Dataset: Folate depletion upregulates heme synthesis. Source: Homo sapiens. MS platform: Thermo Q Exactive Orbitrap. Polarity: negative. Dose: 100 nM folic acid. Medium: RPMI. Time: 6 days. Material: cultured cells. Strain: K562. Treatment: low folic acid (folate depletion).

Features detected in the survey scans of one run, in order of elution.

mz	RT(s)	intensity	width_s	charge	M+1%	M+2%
200.030	342	4.6e5	22	-	-	-
200.033	342	1.8e5	11	-	-	-
184.061	342	7.5e4	15	-	-	-
161.981	344	4.1e5	41	-	-	-
222.002	344	2.6e5	36	-	-	-
156.024	344	1.7e5	22	-	-	-
412.052	344	1.3e5	47	1	21	-
317.051	347	9.6e4	7	-	-	-
389.084	348	8.1e4	32	-	-	-
111.020	349	1.9e5	37	-	-	-
156.024	349	1.2e5	24	-	-	-
275.088	349	1.1e5	33	-	-	-
476.116	349	1.0e5	23	1	23	-
385.041	350	2.1e5	6	1	13	-
161.009	351	4.4e5	43	1	7	-
391.063	351	1.4e5	24	1	17	-
200.033	351	1.3e5	24	-	-	-
200.096	351	8.6e4	20	-	-	-
192.088	353	1.9e5	17	-	-	-
171.041	353	1.6e5	15	-	-	-
190.035	353	8.7e4	26	-	-	-
243.014	355	7.5e5	27	-	-	-
199.025	355	3.6e5	30	-	-	-
326.172	355	2.0e5	17	-	-	-
130.082	355	7.5e4	9	-	-	-
362.036	355	7.4e4	26	-	-	-
244.018	360	7.8e4	30	-	-	-
228.015	362	1.7e5	33	-	-	-
373.985	362	1.5e5	21	1	20	-
154.947	362	8.3e4	31	-	-	-
348.094	362	7.3e4	32	-	-	-
172.958	364	1.8e5	37	-	-	-
378.068	364	1.4e5	16	1	13	-
434.057	364	1.0e5	21	-	-	-
385.042	364	8.9e4	8	-	-	-
430.074	365	1.8e5	12	1	23	-
218.067	366	9.8e4	17	-	-	-
229.046	368	3.0e5	15	1	8	7
424.579	368	1.8e5	16	2	29	-
230.086	368	1.1e5	17	-	-	-
